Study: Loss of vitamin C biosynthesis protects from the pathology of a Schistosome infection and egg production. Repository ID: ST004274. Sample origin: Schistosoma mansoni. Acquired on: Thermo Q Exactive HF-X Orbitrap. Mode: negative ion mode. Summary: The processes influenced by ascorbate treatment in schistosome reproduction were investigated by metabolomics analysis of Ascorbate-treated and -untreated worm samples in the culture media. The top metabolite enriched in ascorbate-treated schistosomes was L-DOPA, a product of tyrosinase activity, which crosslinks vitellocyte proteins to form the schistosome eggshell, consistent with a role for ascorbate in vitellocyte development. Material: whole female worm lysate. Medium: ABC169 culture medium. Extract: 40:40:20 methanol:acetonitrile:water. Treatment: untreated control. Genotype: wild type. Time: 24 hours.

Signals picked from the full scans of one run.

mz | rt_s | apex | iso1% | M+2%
234.064 | 201 | 2.8e5 | - | -
247.072 | 201 | 2.6e5 | - | -
232.979 | 201 | 2.1e5 | - | -
437.267 | 201 | 1.9e5 | - | -
583.325 | 201 | 1.7e5 | - | -
126.987 | 201 | 1.7e5 | - | -
150.989 | 201 | 1.7e5 | - | -
229.039 | 201 | 1.5e5 | - | -
225.008 | 201 | 1.3e5 | - | -
131.944 | 201 | 1.3e5 | - | -
204.030 | 201 | 1.2e5 | - | -
183.033 | 201 | 1.2e5 | - | -
426.981 | 201 | 1.0e5 | - | -
115.921 | 203 | 1.8e6 | - | -
524.299 | 203 | 7.0e5 | 33 | -
352.065 | 203 | 4.8e5 | - | -
586.344 | 203 | 3.3e5 | - | -
254.961 | 203 | 1.7e5 | - | -
168.050 | 203 | 1.6e5 | - | -
141.048 | 203 | 9.4e4 | - | -
126.936 | 204 | 3.1e5 | - | -
236.093 | 204 | 2.9e5 | - | -
186.056 | 204 | 2.5e5 | - | -
202.109 | 204 | 2.5e5 | - | -
116.921 | 204 | 2.0e5 | - | -
164.986 | 204 | 1.8e5 | - | -
586.308 | 204 | 1.1e5 | - | -
148.906 | 205 | 5.3e5 | - | -
178.880 | 205 | 3.7e5 | - | -
79.957 | 205 | 2.6e5 | - | -
161.082 | 205 | 2.5e5 | - | -
128.933 | 205 | 2.3e5 | - | -
599.347 | 205 | 2.2e5 | - | -
313.165 | 205 | 1.3e5 | - | -
766.540 | 205 | 1.2e5 | - | -
157.006 | 205 | 1.0e5 | - | -
571.289 | 206 | 1.7e6 | 32 | 7
130.944 | 206 | 1.5e6 | - | -
585.341 | 206 | 1.0e6 | - | -
258.036 | 206 | 7.5e5 | - | -
176.984 | 206 | 4.3e5 | - | -
599.045 | 206 | 2.5e5 | - | -
156.998 | 206 | 2.1e5 | - | -
315.049 | 206 | 1.5e5 | - | -
152.048 | 206 | 1.4e5 | - | -
99.926 | 206 | 1.3e5 | - | -
134.973 | 206 | 1.1e5 | - | -
227.068 | 206 | 1.1e5 | - | -
162.866 | 206 | 1.0e5 | - | -
137.996 | 206 | 1.0e5 | - | -
558.313 | 206 | 9.4e4 | - | -
87.030 | 207 | 1.6e5 | - | -
134.895 | 208 | 2.3e5 | - | -
85.029 | 209 | 2.5e6 | - | -
557.309 | 209 | 4.2e5 | - | -
371.059 | 209 | 2.7e5 | - | -
261.134 | 209 | 1.2e5 | - | -
127.002 | 209 | 1.2e5 | - | -
242.985 | 209 | 9.6e4 | - | -
146.908 | 212 | 1.3e6 | - | -
148.906 | 212 | 4.7e5 | - | -
116.972 | 212 | 2.0e5 | - | -
131.035 | 213 | 2.3e6 | - | -
156.991 | 213 | 2.2e6 | - | -
158.871 | 213 | 3.7e5 | - | -
255.230 | 214 | 2.6e5 | - | -
129.030 | 214 | 1.2e5 | - | -
92.928 | 214 | 1.1e5 | - | -
126.953 | 215 | 1.4e5 | - | -
300.182 | 215 | 1.0e5 | - | -
121.005 | 216 | 2.9e5 | - | -
160.868 | 216 | 1.7e5 | - | -
164.986 | 216 | 1.4e5 | - | -
154.015 | 216 | 9.5e4 | - | -
413.338 | 219 | 1.3e5 | - | -
160.869 | 219 | 1.1e5 | - | -
146.966 | 219 | 9.5e4 | - | -
159.103 | 220 | 1.8e5 | - | -
172.832 | 220 | 1.0e5 | - | -
131.035 | 221 | 2.3e6 | - | -
85.004 | 221 | 8.7e5 | - | -
203.033 | 221 | 2.7e5 | - | -
105.017 | 221 | 1.8e5 | - | -
169.834 | 221 | 1.4e5 | - | -
615.315 | 221 | 1.2e5 | - | -
219.007 | 221 | 9.6e4 | - | -
179.056 | 223 | 3.3e5 | - | -
167.837 | 223 | 1.5e5 | - | -
144.992 | 223 | 1.4e5 | - | -
174.829 | 223 | 1.1e5 | - | -
131.035 | 224 | 2.4e6 | - | -
141.019 | 224 | 1.2e5 | - | -
255.159 | 224 | 1.2e5 | - | -
140.986 | 224 | 1.1e5 | - | -
225.388 | 224 | 1.0e5 | - | -
156.991 | 227 | 3.0e6 | - | -
170.833 | 227 | 4.9e5 | - | -
172.830 | 227 | 2.2e5 | - | -
114.056 | 228 | 1.3e6 | - | -
499.237 | 228 | 1.0e5 | - | -
179.056 | 229 | 3.5e5 | - | -
255.225 | 230 | 1.5e5 | - | -
168.836 | 231 | 3.5e5 | - | -
127.897 | 231 | 1.2e5 | - | -
83.025 | 232 | 2.4e5 | - | -
141.019 | 235 | 1.2e5 | - | -
241.119 | 237 | 1.1e6 | 15 | -
133.992 | 238 | 2.5e6 | 3 | 3
180.067 | 238 | 2.5e5 | - | -
80.965 | 238 | 2.1e5 | - | -
194.046 | 238 | 1.3e5 | - | -
188.093 | 238 | 9.8e4 | - | -
114.056 | 239 | 1.4e6 | - | -
105.019 | 239 | 1.3e5 | - | -
255.241 | 239 | 1.1e5 | - | -
249.063 | 240 | 9.9e4 | - | -
94.981 | 241 | 1.6e6 | - | -
71.014 | 241 | 1.4e5 | - | -
178.051 | 243 | 1.3e6 | - | -
649.783 | 243 | 3.5e5 | 17 | -
125.900 | 243 | 3.4e5 | - | -
203.095 | 243 | 1.2e5 | - | -
146.046 | 243 | 9.8e4 | - | -
176.093 | 244 | 1.9e6 | - | -
201.124 | 245 | 2.5e5 | - | -
135.045 | 246 | 2.5e6 | - | -
121.030 | 246 | 1.8e6 | - | -
141.013 | 246 | 1.0e5 | - | -
266.090 | 247 | 1.5e5 | - | -
132.935 | 247 | 1.4e5 | - | -
157.994 | 247 | 1.4e5 | - | -
99.010 | 247 | 1.3e5 | - | -
131.035 | 248 | 2.8e6 | - | -
154.051 | 248 | 1.3e5 | - | -
221.067 | 248 | 1.2e5 | - | -
135.971 | 249 | 3.0e6 | - | -
326.111 | 249 | 3.3e5 | 19 | -
125.899 | 249 | 2.3e5 | - | -
136.991 | 249 | 1.9e5 | - | -
134.047 | 251 | 1.7e6 | 6 | -
94.981 | 251 | 1.6e6 | - | -
177.023 | 251 | 1.7e5 | - | -
302.066 | 251 | 1.4e5 | - | -
101.061 | 252 | 3.2e6 | - | -
231.135 | 254 | 7.7e5 | 10 | -
176.039 | 254 | 3.7e5 | - | -
145.014 | 254 | 2.5e5 | - | -
152.035 | 255 | 3.4e5 | - | -
161.045 | 256 | 2.3e5 | - | -
176.093 | 258 | 2.5e6 | - | -
186.113 | 258 | 3.6e5 | - | -
328.188 | 258 | 1.0e5 | - | -
112.052 | 259 | 1.7e6 | 5 | -
129.019 | 259 | 1.1e6 | - | -
137.035 | 259 | 3.8e5 | - | -
227.140 | 259 | 2.4e5 | - | -
259.076 | 259 | 2.0e5 | - | -
188.056 | 259 | 1.2e5 | - | -
136.863 | 259 | 1.0e5 | - | -
168.989 | 260 | 2.9e6 | - | -
217.062 | 260 | 2.4e5 | - | -
262.955 | 260 | 1.8e5 | - | -
513.154 | 260 | 1.1e5 | - | -
157.062 | 260 | 9.8e4 | - | -
101.061 | 261 | 3.0e6 | - | -
135.045 | 261 | 2.3e6 | - | -
141.019 | 261 | 1.8e5 | - | -
187.007 | 261 | 1.4e5 | - | -
255.241 | 261 | 1.1e5 | - | -
110.976 | 262 | 1.9e6 | - | -
82.954 | 262 | 1.5e6 | - | -
84.951 | 262 | 4.3e5 | - | -
105.019 | 262 | 1.2e5 | - | -
204.971 | 262 | 9.7e4 | - | -
87.009 | 263 | 2.8e6 | - | -
168.989 | 263 | 2.3e6 | - | -
220.945 | 263 | 1.1e5 | - | -
246.981 | 264 | 1.4e5 | - | -
255.310 | 266 | 1.5e5 | - | -
176.093 | 267 | 2.2e6 | - | -
135.045 | 267 | 2.1e6 | - | -
151.061 | 267 | 5.3e5 | - | -
201.124 | 267 | 2.3e5 | - | -
207.089 | 267 | 1.4e5 | - | -
138.056 | 267 | 1.1e5 | - | -
227.104 | 268 | 9.4e5 | 15 | -
73.029 | 269 | 1.9e6 | 2 | -
88.040 | 269 | 1.6e6 | - | -
151.040 | 269 | 1.1e5 | - | -
243.062 | 270 | 1.6e6 | - | -
103.040 | 270 | 8.1e5 | - | -
135.031 | 270 | 7.3e5 | - | -
159.030 | 270 | 1.9e5 | - | -
203.056 | 270 | 1.6e5 | - | -
112.004 | 270 | 1.0e5 | - | -
141.013 | 271 | 1.1e5 | - | -
279.039 | 272 | 5.3e5 | 10 | 35
306.058 | 272 | 1.5e5 | - | -
303.083 | 272 | 1.5e5 | - | -
156.067 | 272 | 1.3e5 | - | -
288.971 | 272 | 1.2e5 | - | -
203.073 | 272 | 1.1e5 | - | -
122.025 | 274 | 8.2e5 | - | -
140.035 | 274 | 1.2e5 | - | -
103.042 | 274 | 9.7e4 | - | -
111.020 | 275 | 3.7e5 | - | -
244.066 | 275 | 1.6e5 | - | -
105.019 | 275 | 1.4e5 | - | -
135.031 | 276 | 9.9e5 | - | -
188.112 | 276 | 1.3e5 | - | -
115.015 | 276 | 1.3e5 | - | -
195.087 | 276 | 1.2e5 | - | -
218.988 | 277 | 1.3e5 | - | -
100.004 | 277 | 1.0e5 | - | -
101.061 | 278 | 2.8e6 | - | -
168.989 | 278 | 2.1e6 | - | -
184.986 | 278 | 2.4e5 | - | -
190.994 | 278 | 2.3e5 | - | -
213.124 | 278 | 1.8e5 | - | -
234.963 | 278 | 1.5e5 | - | -
245.078 | 278 | 1.3e5 | - | -
229.020 | 278 | 9.6e4 | - | -
162.020 | 278 | 9.6e4 | - | -
139.004 | 278 | 9.6e4 | - | -
83.025 | 278 | 9.5e4 | - | -
115.040 | 279 | 2.1e6 | 6 | -
169.012 | 279 | 1.1e6 | 5 | -
197.007 | 279 | 6.2e5 | - | -
297.244 | 279 | 2.5e5 | - | -
212.981 | 279 | 2.1e5 | - | -
331.078 | 279 | 1.4e5 | - | -
298.097 | 279 | 1.3e5 | - | -
239.140 | 279 | 1.1e5 | - | -
232.975 | 279 | 1.1e5 | - | -
204.066 | 279 | 1.1e5 | - | -
104.035 | 279 | 1.0e5 | - | -
86.994 | 280 | 7.7e5 | - | -
87.011 | 280 | 3.6e5 | - | -
86.025 | 280 | 2.2e5 | - | -
109.041 | 280 | 2.1e5 | - | -
94.030 | 280 | 1.6e5 | - | -
127.001 | 280 | 1.4e5 | - | -
218.989 | 280 | 1.3e5 | - | -
204.088 | 280 | 1.1e5 | - | -
97.029 | 280 | 9.9e4 | - | -
217.119 | 283 | 2.7e6 | 11 | -
221.093 | 283 | 1.3e5 | - | -
184.061 | 283 | 1.1e5 | - | -
135.031 | 284 | 1.4e6 | - | -
219.081 | 284 | 1.3e5 | - | -
147.045 | 284 | 1.1e5 | - | -
237.091 | 285 | 2.5e6 | - | -
173.093 | 285 | 5.0e5 | - | -
206.968 | 285 | 1.6e5 | - | -
105.019 | 285 | 1.2e5 | - | -
127.051 | 285 | 9.8e4 | - | -
115.004 | 286 | 4.6e5 | - | -
92.975 | 286 | 3.5e5 | - | -
162.982 | 286 | 2.7e5 | - | -
186.041 | 286 | 1.3e5 | - | -
244.998 | 286 | 1.1e5 | - | -
172.958 | 287 | 1.3e6 | - | -
224.166 | 287 | 5.8e5 | - | -
267.146 | 287 | 4.3e5 | - | -
154.947 | 287 | 4.1e5 | - | -
225.088 | 287 | 3.2e5 | - | -
158.989 | 287 | 3.2e5 | - | -
328.152 | 287 | 1.9e5 | - | -
165.067 | 287 | 1.4e5 | - | -
284.162 | 287 | 1.2e5 | - | -
94.972 | 287 | 1.2e5 | - | -
196.065 | 287 | 1.2e5 | - | -
254.961 | 287 | 1.0e5 | - | -
136.863 | 287 | 9.9e4 | - | -
255.226 | 288 | 1.5e5 | - | -
225.388 | 288 | 1.2e5 | - | -
135.045 | 290 | 2.0e6 | - | -
121.031 | 290 | 4.9e5 | - | -
223.020 | 290 | 1.8e5 | - | -
71.014 | 291 | 8.2e5 | - | -
258.146 | 291 | 7.9e5 | 12 | -
133.051 | 291 | 7.5e5 | - | -
169.098 | 291 | 6.9e5 | 7 | -
132.868 | 291 | 3.0e5 | - | -
164.074 | 291 | 2.9e5 | - | -
187.061 | 291 | 2.1e5 | - | -
203.104 | 291 | 1.8e5 | - | -
259.073 | 291 | 1.6e5 | - | -
172.098 | 291 | 1.5e5 | - | -
160.061 | 292 | 6.8e5 | - | -
195.033 | 292 | 5.1e5 | - | -
255.308 | 292 | 1.7e5 | - | -
181.009 | 292 | 1.4e5 | - | -
134.866 | 292 | 1.1e5 | - | -
155.108 | 292 | 1.0e5 | - | -
101.061 | 293 | 2.3e6 | - | -
165.075 | 293 | 2.1e6 | - | -
187.109 | 293 | 1.4e6 | - | -
255.241 | 293 | 1.4e5 | - | -
260.060 | 293 | 1.3e5 | - | -
236.992 | 293 | 1.0e5 | - | -
204.064 | 293 | 1.0e5 | - | -
173.045 | 294 | 2.3e5 | - | -
272.087 | 294 | 1.1e5 | - | -
132.012 | 295 | 1.9e5 | - | -
127.015 | 295 | 1.6e5 | - | -
234.976 | 295 | 9.9e4 | - | -
88.040 | 296 | 1.5e6 | - | -
249.049 | 296 | 6.1e5 | 11 | -
283.258 | 296 | 1.8e5 | - | -
255.225 | 296 | 1.5e5 | - | -
171.986 | 296 | 1.0e5 | - | -
351.133 | 298 | 1.3e5 | - | -
141.019 | 298 | 1.3e5 | - | -
141.013 | 298 | 1.2e5 | - | -
101.981 | 298 | 1.1e5 | - | -
101.061 | 299 | 2.3e6 | - | -
190.037 | 299 | 1.7e5 | - | -
322.061 | 299 | 1.1e5 | - | -
121.039 | 299 | 1.0e5 | - | -
165.069 | 300 | 1.4e5 | - | -
306.077 | 300 | 1.1e5 | - | -
162.056 | 300 | 1.0e5 | - | -
147.030 | 300 | 9.6e4 | - | -
101.025 | 301 | 9.4e5 | - | -
246.075 | 301 | 6.9e5 | 17 | -
129.019 | 301 | 3.0e5 | - | -
262.049 | 301 | 2.9e5 | - | -
224.068 | 301 | 1.4e5 | - | -
148.970 | 301 | 1.4e5 | - | -
131.084 | 301 | 1.3e5 | - | -
162.940 | 302 | 8.2e5 | - | -
141.048 | 302 | 1.8e5 | - | -
119.059 | 302 | 1.8e5 | - | -
273.076 | 302 | 1.5e5 | - | -
174.056 | 302 | 1.4e5 | - | -
119.050 | 302 | 1.2e5 | - | -
265.023 | 302 | 1.0e5 | - | -
164.110 | 303 | 4.5e5 | 12 | -
143.991 | 303 | 4.1e5 | - | -
164.068 | 303 | 3.9e5 | - | -
281.151 | 303 | 3.0e5 | - | -
306.084 | 303 | 1.4e5 | - | -
164.032 | 304 | 5.4e5 | 8 | -
244.130 | 304 | 5.1e5 | 12 | -
164.075 | 304 | 4.5e5 | - | -
235.073 | 304 | 3.4e5 | - | -
119.037 | 304 | 3.3e5 | - | -
253.093 | 304 | 2.0e5 | - | -
166.076 | 304 | 1.9e5 | - | -
159.965 | 304 | 1.4e5 | - | -
146.933 | 304 | 1.3e5 | - | -
283.176 | 304 | 1.1e5 | - | -
164.058 | 304 | 1.0e5 | - | -
164.078 | 304 | 9.7e4 | - | -
209.949 | 306 | 1.4e5 | - | -
225.927 | 307 | 1.8e5 | - | -
219.978 | 308 | 1.2e5 | - | -
101.061 | 309 | 2.2e6 | - | -
281.099 | 309 | 1.4e6 | - | -
322.069 | 309 | 4.8e5 | - | -
338.043 | 309 | 2.3e5 | - | -
140.985 | 309 | 1.9e5 | - | -
213.150 | 309 | 1.8e5 | - | -
255.225 | 309 | 1.8e5 | - | -
199.134 | 309 | 1.7e5 | - | -
113.036 | 309 | 1.0e5 | - | -
144.045 | 309 | 1.0e5 | - | -
130.078 | 310 | 1.2e5 | - | -
271.228 | 310 | 1.1e5 | - | -
283.354 | 310 | 1.1e5 | - | -
222.952 | 310 | 9.8e4 | - | -
130.114 | 311 | 9.2e5 | 7 | -
179.067 | 311 | 4.3e5 | - | -
215.065 | 311 | 2.8e5 | - | -
174.992 | 311 | 1.9e5 | - | -
322.077 | 311 | 1.1e5 | - | -
239.140 | 311 | 9.5e4 | - | -
201.026 | 312 | 2.2e6 | 14 | -
240.970 | 312 | 8.3e5 | - | -
166.018 | 312 | 3.5e5 | - | -
141.049 | 312 | 1.6e5 | - | -
303.081 | 312 | 1.4e5 | - | -
283.177 | 312 | 1.1e5 | - | -
217.003 | 313 | 2.4e6 | 7 | -
253.131 | 313 | 3.7e5 | - | -
259.120 | 313 | 3.2e5 | - | -
272.099 | 313 | 2.4e5 | - | -
146.082 | 313 | 1.9e5 | - | -
119.059 | 313 | 1.7e5 | - | -
255.310 | 313 | 1.6e5 | - | -
180.067 | 313 | 1.3e5 | - | -
229.083 | 313 | 1.3e5 | - | -
275.048 | 313 | 1.3e5 | - | -
220.083 | 313 | 1.2e5 | - | -
212.090 | 315 | 1.1e6 | - | -
203.104 | 315 | 9.5e5 | - | -
242.966 | 315 | 5.6e5 | - | -
244.965 | 315 | 3.7e5 | - | -
259.073 | 315 | 3.4e5 | - | -
